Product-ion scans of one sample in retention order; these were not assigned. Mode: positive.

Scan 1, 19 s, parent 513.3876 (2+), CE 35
strong (>30%): 133.0859 177.1123 173.4606
medium (5-30%): 327.2022 328.2056 147.3621 221.1389 635.3845 384.2369 496.3929 147.3521 147.3719 199.1254 832.6345 147.3416 696.4368 384.7397 547.3292 459.2807 796.8374 877.6724 788.6108

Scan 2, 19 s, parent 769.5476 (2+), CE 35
strong (>30%): 133.0860 173.4611 177.1124
medium (5-30%): 221.1385 341.3434 769.5460 761.0352 761.5371 1300.9181 804.0203 666.5345 901.4022 309.1909 229.6516 1092.6829 1301.9207 385.3680 199.1252 1535.1207 1281.9438 767.4646 175.0967

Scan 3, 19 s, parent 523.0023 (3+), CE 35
strong (>30%): 133.0860 173.4558 177.1121 173.4653
medium (5-30%): 221.1390 1124.2739 1070.0317 1081.5688 304.5476 696.4388 416.7730 574.6897 225.8316 639.3881 199.1252 916.3399 273.3565 193.0623 239.2030 181.1717 136.0592 223.2092

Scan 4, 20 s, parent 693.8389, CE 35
strong (>30%): 133.0858 89.0597 127.9092 138.9180 652.9145 87.0441 411.8382 656.0403 638.0027 255.0385 122.9593 124.8869

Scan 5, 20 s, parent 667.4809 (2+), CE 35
strong (>30%): 133.0860 173.4559 177.1124 173.4653
medium (5-30%): 221.1386 365.4583 283.1757 222.1420 669.4219 962.5729 178.1161 914.8517 134.0893 619.5190 594.6118 365.4330 181.7222 312.0203 268.0180 261.6447 224.6483 216.7573

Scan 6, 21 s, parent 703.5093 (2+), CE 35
strong (>30%): 173.4597 133.0860 177.1123
medium (5-30%): 221.1386 385.3672 341.3428 134.0893 960.5986 1245.6415 695.4933 340.7266 1016.1736 569.7191 282.8067 623.1180 420.4966 199.1258 836.7138 438.9450 311.0815 343.3242 299.4046

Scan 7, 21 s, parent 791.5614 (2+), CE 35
strong (>30%): 133.0859 173.4605 177.1122
medium (5-30%): 791.5706 221.1385 341.3424 783.5522 283.1754 385.3677 1136.7091 1389.9856 199.1253 1256.9016 1049.6470 265.1648 1168.8459 342.3452 1301.9177 1169.8599 219.1230 916.5603 1195.5256

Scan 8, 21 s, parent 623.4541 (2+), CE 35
strong (>30%): 133.0859 173.4615 177.1123 221.1385
medium (5-30%): 173.4524 502.8159 117.0911 309.1903 313.3108 964.7101 614.9377 199.1260 357.3371 155.0994 175.0966 430.7331 286.7383 446.5364 483.9930 305.1361 305.4825 174.3697

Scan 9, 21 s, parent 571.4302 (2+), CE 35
strong (>30%): 133.0860 173.4630 177.1122 173.4533
medium (5-30%): 221.1385 554.4360 679.4115 635.3882 372.2319 563.4183 234.5238 683.2411 142.1489 341.3425 117.0912 252.8112 199.1251 236.8588 375.9945 301.8918 124.0804 229.6510

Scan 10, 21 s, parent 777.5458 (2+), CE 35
strong (>30%): 133.0860 177.1124 173.4641
medium (5-30%): 173.4545 221.1385 131.0703 357.3369 313.3102 243.1517 229.6518 1273.8931 1184.8483 769.5337 283.1752 309.1903 960.5944 1048.6436 1140.8313 1229.8750 178.1153 1361.9397 917.5687

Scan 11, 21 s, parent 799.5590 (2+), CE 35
strong (>30%): 133.0860 177.1124 173.4583
medium (5-30%): 221.1387 313.3110 799.5608 147.3606 199.1256 1048.6459 283.1758 147.3512 265.1650 353.2184 1316.9249 243.1519 147.3714 134.0894 357.3369 1273.9019 1405.9760 1361.9519 1272.8793

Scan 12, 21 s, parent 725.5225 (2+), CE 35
strong (>30%): 133.0859 177.1122 221.1386 173.4567
medium (5-30%): 341.3422 199.1252 725.5223 717.0083 1257.9088 1004.6241 385.3685 175.0966 173.4659 229.6516 397.2447 207.6384 353.2189 131.0705 251.6653 1168.8521 124.0807 1256.9111

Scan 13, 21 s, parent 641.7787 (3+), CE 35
strong (>30%): 173.4590 177.1123
medium (5-30%): 221.1385 241.2170 396.3164 918.3745 1868.1199 340.2966 401.6225 949.6481 199.1257 692.7748 633.9128 264.3172 298.9907 239.4756 190.4870 175.7219

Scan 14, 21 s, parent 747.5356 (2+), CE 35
strong (>30%): 133.0859 173.4605 177.1122
medium (5-30%): 221.1386 134.0891 749.0405 749.5389 1258.9084 178.1158 353.2180 199.1259 385.3687 918.5630 221.6412 175.0963 740.0255 341.3415 1346.9294 1125.8226 131.0699 283.1756 386.3741

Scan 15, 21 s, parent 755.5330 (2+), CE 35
strong (>30%): 173.4581 133.0859 177.1122
medium (5-30%): 178.1157 1230.8741 475.7190 134.0896 1156.2084 395.8696 395.6760 964.5455 794.1698 291.1814 199.1254 310.0770 159.6316 174.8005 151.4593 142.3486 130.0120

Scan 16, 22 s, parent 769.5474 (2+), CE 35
strong (>30%): 133.0859 177.1122 173.4561
medium (5-30%): 221.1384 173.4654 385.3702 341.3427 199.1254 175.0967 1345.9686 397.2434 769.5479 1301.9249 1124.8287 1169.8517 1344.9459 1092.6698 353.2175 898.3085 1442.2126 636.3844 613.4333

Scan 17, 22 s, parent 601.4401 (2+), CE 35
strong (>30%): 133.0859 173.4610 177.1122
medium (5-30%): 221.1386 199.1255 965.7145 117.0908 313.3099 314.3135 134.0893 221.6399 178.1157 417.2605 175.0968 222.1418 776.0513 419.0917 550.3759 733.9540 458.6969 131.0707 270.5041

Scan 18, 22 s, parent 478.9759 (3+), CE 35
strong (>30%): 173.4614 133.0860 177.1120 147.3593
medium (5-30%): 147.3490 1433.5576 147.3390 147.3706 232.7347 147.3785 507.8969 146.0936 199.1250 550.4955 239.1478 338.4763 185.1696 168.8180 279.9004 221.1382 206.7467 162.0012

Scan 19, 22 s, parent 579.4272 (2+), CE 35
strong (>30%): 133.0860 177.1123 173.4556
medium (5-30%): 173.4652 221.1385 199.1251 450.2765 313.3097 309.1907 828.5251 353.2185 635.3861 570.9194 903.6508 725.5038 657.7549 117.0911 131.0704 698.3626 394.1018 313.9859 893.9993

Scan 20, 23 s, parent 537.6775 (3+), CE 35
strong (>30%): 173.4594 177.1123 221.1384
medium (5-30%): 199.1255 820.9523 1471.9031 723.4389 166.8153 1003.7657 720.1179 204.4285 162.6026

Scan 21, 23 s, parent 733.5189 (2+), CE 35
strong (>30%): 173.4575 133.0858 177.1122
medium (5-30%): 173.4667 221.1383 222.1421 735.0264 131.0704 966.7285 1142.8208 962.6000 314.3323 828.9595 353.2188 481.2031 345.1814 199.6265 357.3368 843.7762 309.1909 749.4044 257.4946

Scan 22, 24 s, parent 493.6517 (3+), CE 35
strong (>30%): 173.4570 133.0859 177.1123
medium (5-30%): 173.4664 655.9194 221.1389 466.3024 197.5063 399.1794 477.8739 278.7883 239.3927 300.7490 131.2381

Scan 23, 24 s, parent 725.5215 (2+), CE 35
strong (>30%): 133.0859 173.4582 177.1122
medium (5-30%): 221.1386 134.0891 341.3427 353.2178 385.3687 701.8865 717.5089 175.0967 265.1645 548.7067 131.0701 368.4315 828.2173 258.3768 285.6855 199.0107 155.0990
weak (<5%): 151.9240 135.5295

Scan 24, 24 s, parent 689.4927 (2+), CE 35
strong (>30%): 133.0860 173.4586 177.1123
medium (5-30%): 221.1384 134.0894 353.2192 1279.0171 403.3737 243.1515 322.6142 199.1267 562.1026 255.6595 200.9466 314.2422 494.9396 306.8521 722.9348 505.3136 728.7523 300.1566 221.6409

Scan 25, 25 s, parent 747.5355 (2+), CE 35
strong (>30%): 133.0859 173.4597 177.1123 221.1384
medium (5-30%): 341.3423 199.1254 353.2184 385.3689 243.1516 1004.6199 1168.8533 855.5146 739.5232 283.1758 1125.8162 297.3165 872.5381 730.5389 134.0896 175.0966 178.1157 1213.8927

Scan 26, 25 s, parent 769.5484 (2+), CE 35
strong (>30%): 133.0860 177.1123 173.4570
medium (5-30%): 769.5480 221.1385 341.3419 199.1255 353.2177 173.4666 761.0364 916.5740 309.1911 960.5887 1124.8278 397.2453 283.1750 1168.8483 1081.7990 761.5378 1300.9280 134.0895 385.3675

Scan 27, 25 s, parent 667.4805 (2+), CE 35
strong (>30%): 133.0860 173.4593 177.1123
medium (5-30%): 221.1385 313.3104 199.1252 265.1642 740.4628 357.3379 855.5164 872.5445 397.2455 1141.8246 175.0962 269.2847 1008.7404 221.6412 1052.7612 353.2173 659.4722 960.6011 198.0609

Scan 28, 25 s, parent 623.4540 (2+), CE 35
strong (>30%): 133.0860 177.1123 173.4614
medium (5-30%): 221.1387 117.0909 265.1649 357.3373 313.3101 828.5207 199.1253 1052.7655 1053.7715 243.1515 811.4940 397.2438 696.4368 1008.7355 327.2022 131.0706 309.1903 134.0893 965.7199

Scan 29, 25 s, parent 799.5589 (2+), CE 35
strong (>30%): 133.0860 177.1123 173.4575 221.1385
medium (5-30%): 799.5560 791.5482 313.3105 147.3530 357.3371 147.3639 353.2170 309.1915 1272.9056 1092.6732 1004.6229 327.2031 243.1521 1317.9316 173.4672 1360.9351 397.2449 960.5966

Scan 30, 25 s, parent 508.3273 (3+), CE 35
strong (>30%): 173.4627 133.0859 491.4320 177.1124
medium (5-30%): 173.4536 221.1383 657.3672 283.1762 848.2545 233.9225 311.0438 199.1255 167.6313 236.9493 165.7043 129.1534 139.7449 129.6102

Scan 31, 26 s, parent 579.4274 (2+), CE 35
strong (>30%): 133.0859 173.4567 177.1122
medium (5-30%): 221.1386 199.1252 313.3103 173.4658 117.0908 357.3371 652.4123 327.2009 243.1517 265.1659 679.4101 397.2433 353.2177 784.4899 155.0991 916.7101 635.3824 688.1389 876.6471

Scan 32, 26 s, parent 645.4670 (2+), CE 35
strong (>30%): 133.0859 177.1122 173.4619
medium (5-30%): 221.1387 306.8520 117.0909 1053.7690 199.1253 134.0894 442.7680 221.6400 917.5710 283.1757 1141.8188 243.1517 828.5124 1009.7465 309.1909 178.1159 265.1652 901.3099 965.7126

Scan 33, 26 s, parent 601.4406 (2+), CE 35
strong (>30%): 133.0859 177.1122 173.4573
medium (5-30%): 221.1386 117.0910 314.3132 134.0892 313.3105 283.1755 199.6272 584.9196 965.7125 785.4860 265.1640 339.1093 920.6808 178.1164 741.4769 1009.7471 175.0968 593.9287 417.2599

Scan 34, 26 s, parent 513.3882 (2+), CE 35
strong (>30%): 133.0859 177.1122 173.4606 221.1385
medium (5-30%): 328.2054 327.2018 496.3949 384.2377 199.1255 243.1520 318.7913 155.0993 547.3319 117.0912 591.3522 471.7965 696.4397 353.2176 503.3062 178.1158 652.4114 265.1651

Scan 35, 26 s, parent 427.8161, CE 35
strong (>30%): 85.1010 129.0547 111.0439 89.0599 71.0856 282.8269 320.2798 132.0075 131.1074 101.0596

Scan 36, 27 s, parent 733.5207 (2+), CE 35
strong (>30%): 133.0859 177.1122 173.4612
medium (5-30%): 221.1385 357.3372 313.3102 175.0965 397.2442 131.0703 1185.8536 1141.8207 725.5064 353.2172 1096.7969 199.1256 916.5745 1228.8671 1229.8777 725.0085 309.1912 960.5958 1092.6719

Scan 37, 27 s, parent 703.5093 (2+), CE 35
strong (>30%): 173.4558 133.0859 177.1123 173.4653
medium (5-30%): 178.1161 134.0894 199.1257 265.1656 705.5132 1348.3285 221.1385 470.1770 276.6611 440.7679 260.9648 170.3005 190.1813 156.8140 153.2788 131.6704 157.4759 130.1157

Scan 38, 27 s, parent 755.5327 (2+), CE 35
strong (>30%): 133.0858 177.1122 173.4585
medium (5-30%): 221.1385 147.3585 313.3098 147.3489 748.0223 134.0894 1229.8691 147.3397 961.5829 747.5208 207.6388 147.3690 199.1257 147.3782 314.3147 357.3362 131.0703 199.6266 1273.8951

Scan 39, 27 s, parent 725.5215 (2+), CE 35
strong (>30%): 133.0859 177.1122
medium (5-30%): 221.1386 173.4552 173.4649 199.1253 341.3417 385.3694 960.5974 1213.8816 283.1751 1036.7742 1124.8176 1168.8380 441.2689 243.1519 872.5441 265.1653 810.7052 309.1899 1080.8015 397.2453

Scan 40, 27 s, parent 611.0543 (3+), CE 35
strong (>30%): 173.4631 147.3559 177.1121 173.4538 147.3662 147.3755
medium (5-30%): 147.3454 221.1381 911.5566 614.0515 595.8264 581.3776 769.8906 147.3361 284.4783 274.5569 318.2990 818.9525 243.1521 240.3170 334.9319 206.9827

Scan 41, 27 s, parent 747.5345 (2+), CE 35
strong (>30%): 173.4621 133.0859
medium (5-30%): 177.1124 173.4527 341.3420 739.0216 395.4550 980.0889 739.5256 411.7142 414.6740 402.2860 459.6330 236.0450 267.0804 148.8553 203.6167 180.6538 153.4032 188.9538
weak (<5%): 142.6503 145.2265

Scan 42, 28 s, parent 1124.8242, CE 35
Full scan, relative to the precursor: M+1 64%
strong (>30%): 133.0859 1108.8047 576.5483 935.8466 414.3127 992.3210 840.9652 279.2988 212.1855 177.1122 117.0912 276.8002 172.0930 173.2259
medium (5-30%): 129.0440

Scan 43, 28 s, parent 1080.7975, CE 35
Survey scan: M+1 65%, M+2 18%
strong (>30%): 133.0858 177.1123 582.5612 845.3017 583.9770 303.0262 148.1835

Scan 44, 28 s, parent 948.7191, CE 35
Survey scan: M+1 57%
strong (>30%): 133.0859 177.1124
medium (5-30%): 891.2535 687.9935 813.6353 371.8642 134.9184 134.0894

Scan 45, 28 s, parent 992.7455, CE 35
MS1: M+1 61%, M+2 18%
strong (>30%): 133.0858 177.1121 871.0382 372.7104 385.3686
medium (5-30%): 170.9381 236.9236 332.7297 134.0897 129.0497 124.8291 101.9163

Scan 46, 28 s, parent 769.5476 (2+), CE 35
strong (>30%): 133.0859 177.1122 173.4603
medium (5-30%): 769.5482 221.1387 341.3418 761.5349 199.1253 327.2017 1004.6183 916.5810 175.0963 1300.9243 1212.8789 1256.9017 1257.9064 385.3692 353.2177 1048.6440 309.1913 397.2450 131.0703

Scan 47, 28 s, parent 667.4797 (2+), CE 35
strong (>30%): 133.0859 173.4619 177.1123
medium (5-30%): 221.1381 173.4529 313.3097 658.9643 1009.7451 659.4662 1140.8188 784.4866 1052.7560 872.5342 314.3135 1096.7911 131.0703 309.1908 175.0969 353.2195 265.1655 243.1516 649.1503

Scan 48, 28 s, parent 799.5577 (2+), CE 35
strong (>30%): 173.4620 133.0859
medium (5-30%): 177.1123 173.4527 221.1385 799.5561 791.5424 357.3383 633.8964 1225.7634 596.9488 1414.1971 991.7222 283.1766 617.5143 1421.6530 175.0967 199.1250 592.6852 140.0030
weak (<5%): 159.9379 151.7772

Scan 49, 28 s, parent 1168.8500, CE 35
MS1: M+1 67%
strong (>30%): 133.0858 1044.8036 574.3270 573.5667 635.9639 657.9938 177.1120 394.7767 633.3974 622.1520 395.0082 358.3843 213.0927 162.9528 140.8649
medium (5-30%): 118.9016 127.8369 109.0538

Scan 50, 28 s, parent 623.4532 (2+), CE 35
strong (>30%): 133.0859 173.4585 177.1124
medium (5-30%): 221.1385 147.3544 117.0910 147.3643 353.2173 965.7181 1053.7755 313.3112 134.0891 768.4649 1009.7404 147.3738 741.4678 283.1752 270.5624 178.1160 829.5151 309.1916 131.0705

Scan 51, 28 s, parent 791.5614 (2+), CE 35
strong (>30%): 173.4620 133.0858
medium (5-30%): 177.1119 848.8354 221.1385 507.1379 541.6809 385.3670 917.0666 381.7763 413.9992

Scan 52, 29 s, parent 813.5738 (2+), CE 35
strong (>30%): 173.4577 177.1121
medium (5-30%): 221.1386 813.5698 173.4670 805.5656 956.8760 385.3683 1224.0859 555.0888 341.3391 319.5795 195.5471 223.9484 373.5063 156.5360 163.5238

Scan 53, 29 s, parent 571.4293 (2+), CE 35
strong (>30%): 173.4571 133.0859 177.1123 428.2615 221.1385
medium (5-30%): 554.4357 696.4424 199.1252 860.6687 635.3865 701.6523 687.5283 218.3952 272.0314 179.5790 403.4867 245.6067 149.5924 191.1066 182.0648 239.1246 198.8886

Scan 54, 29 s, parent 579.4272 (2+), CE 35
strong (>30%): 173.4599 133.0859
medium (5-30%): 177.1122 221.1391 199.1252 353.2183 894.6001 634.7291 570.8596 724.4420 399.1487 313.3618 184.1723 161.1844 184.9958 141.1946 141.7603

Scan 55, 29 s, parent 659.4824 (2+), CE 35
strong (>30%): 173.4568 133.0859
medium (5-30%): 173.4659 177.1119 447.3604 692.0556 999.0215 725.4898 221.1375 377.2158 117.0910 192.0203 193.7504 169.8373 180.0056 118.4894 164.9560 191.7539 131.1617 176.8400 119.0340 119.0248

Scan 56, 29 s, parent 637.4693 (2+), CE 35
strong (>30%): 173.4568 133.0858 147.3520 147.3622
medium (5-30%): 177.1125 147.3720 538.1868 173.4660 177.2775 147.3440 354.2514 242.6140 180.0626 121.1259 179.2956 147.0625 134.0895 147.4103 147.3828 145.2409 126.5724 137.5282

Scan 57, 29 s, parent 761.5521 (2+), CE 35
strong (>30%): 173.4614
medium (5-30%): 761.5565 1478.0328 133.0859 185.3301 997.8165 1293.7061 559.2097 618.9918 526.3255 165.4681 433.8016 201.3907 168.1678 135.1005 144.5320

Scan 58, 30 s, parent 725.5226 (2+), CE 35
strong (>30%): 133.0859 177.1122
medium (5-30%): 221.1387 173.4550 173.4647 199.1253 341.3422 385.3690 283.1760 725.5201 960.5955 353.2180 131.0703 872.5362 828.5142 1213.8772 1257.8988 265.1645 371.2286 1169.8488 717.0095 1125.8271

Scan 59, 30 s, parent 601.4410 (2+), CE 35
strong (>30%): 133.0858 177.1121
medium (5-30%): 173.4553 221.1386 173.4647 134.0893 117.0909 965.7152 199.1252 313.3105 417.2596 155.0990 1009.7391 357.3368 178.1154 877.6627 785.4921 243.1510 829.5185 593.9294 199.6276 636.3857

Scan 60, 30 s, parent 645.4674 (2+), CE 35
strong (>30%): 133.0859 177.1122
medium (5-30%): 173.4633 221.1384 117.0909 306.8524 134.0893 1053.7682 353.2175 829.5213 173.4540 283.1748 637.4569 199.1254 309.1903 265.1650 397.2434 357.3366 313.3105 965.7162 629.4731 785.4927

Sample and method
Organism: Homo sapiens
Mass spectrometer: Obitrap ID-X Tribrid
Material: tibial bone
Decomposition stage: Fresh
Time: 2-10 days (fresh, pre-placement)
Clinical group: deceased body donor
Method: reversed-phase C18, positive ESI, lipidomics
Title: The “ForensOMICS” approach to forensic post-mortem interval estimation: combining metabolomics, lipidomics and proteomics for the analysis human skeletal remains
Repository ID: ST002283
